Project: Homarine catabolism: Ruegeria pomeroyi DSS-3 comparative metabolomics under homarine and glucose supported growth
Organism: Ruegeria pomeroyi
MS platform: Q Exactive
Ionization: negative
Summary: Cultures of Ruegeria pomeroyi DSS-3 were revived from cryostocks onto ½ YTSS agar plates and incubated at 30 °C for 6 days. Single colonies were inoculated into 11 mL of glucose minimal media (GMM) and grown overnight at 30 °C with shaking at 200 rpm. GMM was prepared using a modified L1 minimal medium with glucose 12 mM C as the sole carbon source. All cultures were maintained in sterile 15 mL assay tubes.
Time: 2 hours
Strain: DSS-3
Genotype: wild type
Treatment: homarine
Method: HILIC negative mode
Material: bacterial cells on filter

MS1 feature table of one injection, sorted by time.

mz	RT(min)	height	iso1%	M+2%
284.733	8.25	6.2e4	-	-
292.005	8.25	6.0e4	-	-
95.975	8.25	5.4e4	-	-
184.822	8.26	3.4e5	-	-
129.091	8.26	7.1e4	-	-
61.026	8.26	6.3e4	-	-
123.884	8.26	4.8e4	-	-
89.023	8.28	5.6e4	-	-
235.121	8.30	8.4e4	-	-
172.062	8.30	7.4e4	-	-
299.685	8.31	2.4e5	-	-
210.059	8.31	1.1e5	-	-
302.682	8.31	1.0e5	-	-
115.039	8.31	6.0e4	-	-
308.676	8.31	5.5e4	-	-
198.798	8.31	5.3e4	-	-
354.878	8.33	1.7e5	-	-
174.906	8.33	1.1e5	-	-
61.014	8.33	8.7e4	-	-
169.849	8.35	1.6e5	-	-
179.844	8.35	6.2e4	-	-
226.761	8.35	5.7e4	-	-
283.638	8.35	4.4e4	-	-
222.764	8.36	3.0e5	-	-
121.051	8.36	2.9e5	-	-
133.051	8.36	2.4e5	-	-
122.035	8.36	1.9e5	-	-
90.970	8.36	1.2e5	-	-
96.959	8.36	1.2e5	-	-
198.078	8.36	9.2e4	-	-
161.046	8.36	7.3e4	-	-
202.073	8.36	6.8e4	-	-
160.051	8.36	6.2e4	-	-
138.030	8.36	5.5e4	-	-
216.089	8.36	4.6e4	-	-
147.067	8.38	1.7e5	-	-
175.062	8.38	1.0e5	-	-
146.071	8.38	9.2e4	-	-
226.873	8.38	7.2e4	-	-
190.073	8.38	6.8e4	-	-
61.009	8.38	5.1e4	-	-
216.898	8.40	2.1e5	-	-
300.684	8.40	4.8e4	-	-
123.019	8.40	3.6e4	-	-
304.680	8.41	1.3e5	-	-
96.055	8.41	8.9e4	-	-
77.968	8.41	7.7e4	-	-
93.008	8.41	7.5e4	-	-
133.040	8.41	6.0e4	-	-
103.039	8.41	4.5e4	-	-
110.043	8.41	4.2e4	-	-
306.678	8.43	9.4e4	-	-
84.989	8.43	4.0e4	-	-
61.036	8.44	1.2e5	-	-
101.060	8.46	1.1e5	-	-
61.015	8.48	8.8e4	-	-
74.024	8.48	8.7e4	-	-
214.080	8.51	1.3e5	-	-
171.138	8.51	7.7e4	-	-
86.024	8.52	2.0e5	-	-
117.091	8.52	5.5e4	-	-
331.861	8.52	5.4e4	-	-
408.839	8.54	7.0e4	-	-
119.060	8.54	4.4e4	-	-
61.016	8.56	6.8e4	-	-
242.078	8.56	5.4e4	-	-
410.837	8.57	6.8e4	-	-
225.089	8.57	4.8e4	-	-
68.013	8.59	3.4e5	-	-
82.029	8.59	3.2e5	-	-
107.024	8.59	1.4e5	-	-
138.066	8.59	1.4e5	-	-
175.062	8.59	1.2e5	-	-
108.019	8.59	1.2e5	-	-
76.987	8.59	1.0e5	-	-
69.008	8.59	9.1e4	-	-
161.082	8.59	6.8e4	-	-
164.046	8.59	5.9e4	-	-
135.055	8.59	5.6e4	-	-
160.062	8.59	4.3e4	-	-
256.086	8.59	4.2e4	-	-
135.030	8.59	4.0e4	-	-
140.046	8.59	3.8e4	-	-
116.034	8.59	3.7e4	-	-
157.011	8.59	3.5e4	-	-
330.862	8.60	3.8e5	-	-
239.140	8.60	7.5e4	-	-
154.086	8.60	4.9e4	-	-
61.017	8.62	8.0e4	-	-
276.864	8.62	4.7e4	-	-
314.849	8.62	3.8e4	-	-
292.192	8.62	3.7e4	-	-
112.039	8.62	3.5e4	-	-
192.102	8.64	4.2e4	-	-
200.094	8.64	3.7e4	-	-
92.024	8.65	3.3e5	-	-
82.040	8.65	3.0e5	-	-
120.056	8.65	2.6e5	-	-
110.035	8.65	2.1e5	-	-
159.067	8.65	1.9e5	-	-
157.051	8.65	1.7e5	-	-
66.009	8.65	1.6e5	-	-
99.019	8.65	1.1e5	-	-
100.984	8.65	1.1e5	-	-
173.082	8.65	9.8e4	-	-
67.029	8.65	7.9e4	-	-
139.050	8.65	5.2e4	-	-
61.026	8.65	5.2e4	-	-
164.082	8.65	5.1e4	-	-
89.013	8.65	4.0e4	-	-
87.019	8.65	3.8e4	-	-
372.118	8.65	3.6e4	-	-
124.051	8.67	1.5e5	-	-
111.055	8.67	1.1e5	-	-
116.024	8.67	4.2e4	-	-
138.030	8.67	3.9e4	-	-
374.116	8.67	3.8e4	-	-
292.892	8.67	3.6e4	-	-
146.024	8.67	3.5e4	-	-
194.939	8.70	8.5e4	-	-
61.027	8.70	3.6e4	-	-
162.959	8.70	3.5e4	-	-
255.736	8.71	3.7e4	-	-
129.055	8.71	3.7e4	-	-
154.946	8.73	3.4e5	-	-
173.957	8.73	1.2e5	-	-
174.954	8.73	7.9e4	-	-
168.049	8.73	7.4e4	-	-
310.902	8.73	5.3e4	-	-
235.953	8.73	5.3e4	-	-
175.021	8.74	1.1e5	-	-
136.012	8.74	9.7e4	-	-
178.814	8.74	9.4e4	-	-
128.009	8.74	9.1e4	-	-
155.946	8.74	5.5e4	-	-
180.812	8.74	3.8e4	-	-
165.077	8.74	3.7e4	-	-
257.733	8.76	1.1e5	-	-
123.901	8.76	9.8e4	-	-
259.731	8.76	9.7e4	-	-
176.817	8.76	5.8e4	-	-
98.948	8.77	2.8e5	-	-
138.874	8.77	6.2e4	-	-
210.998	8.77	4.2e4	-	-
213.783	8.79	1.2e5	-	-
215.781	8.79	9.1e4	-	-
115.006	8.79	4.8e4	-	-
211.786	8.81	6.5e4	-	-
136.876	8.81	6.3e4	-	-
82.048	8.81	6.1e4	-	-
96.969	8.82	3.1e5	-	-
163.062	8.82	2.0e5	-	-
124.121	8.82	1.3e5	-	-
66.008	8.82	1.3e5	-	-
134.071	8.82	7.6e4	-	-
196.064	8.82	4.3e4	-	-
125.899	8.82	3.7e4	-	-
150.030	8.82	3.7e4	-	-
120.056	8.84	2.7e5	-	-
134.035	8.84	2.3e5	-	-
148.051	8.84	2.1e5	-	-
130.040	8.84	2.0e5	-	-
171.067	8.84	1.9e5	-	-
133.051	8.84	1.8e5	-	-
173.046	8.84	7.2e4	-	-
135.067	8.84	5.3e4	-	-
216.088	8.84	5.0e4	-	-
184.062	8.84	4.8e4	-	-
162.078	8.84	4.6e4	-	-
200.094	8.84	4.2e4	-	-
92.032	8.84	4.1e4	-	-
89.013	8.84	3.9e4	-	-
230.916	8.84	3.9e4	-	-
127.050	8.84	3.8e4	-	-
160.062	8.84	3.5e4	-	-
156.056	8.84	3.5e4	-	-
151.062	8.84	3.5e4	-	-
203.093	8.84	3.5e4	-	-
304.934	8.85	4.5e4	-	-
108.038	8.85	3.7e4	-	-
140.985	8.85	3.4e4	-	-
170.832	8.87	1.1e5	-	-
183.067	8.87	3.8e4	-	-
92.927	8.90	3.4e5	-	-
80.964	8.90	3.3e5	-	-
194.905	8.90	9.6e4	-	-
210.078	8.91	3.7e4	-	-
172.830	8.93	7.2e4	-	-
61.004	8.93	3.7e4	-	-
168.835	8.96	7.3e4	-	-
119.946	8.96	3.6e4	-	-
94.924	8.98	3.4e5	-	-
330.166	8.98	4.5e4	-	-
154.086	8.98	3.4e4	-	-
61.026	8.99	3.4e4	-	-
61.016	9.01	5.2e4	-	-
242.103	9.02	6.5e4	-	-
159.905	9.02	4.8e4	-	-
328.169	9.04	1.3e5	-	-
182.929	9.04	7.4e4	-	-
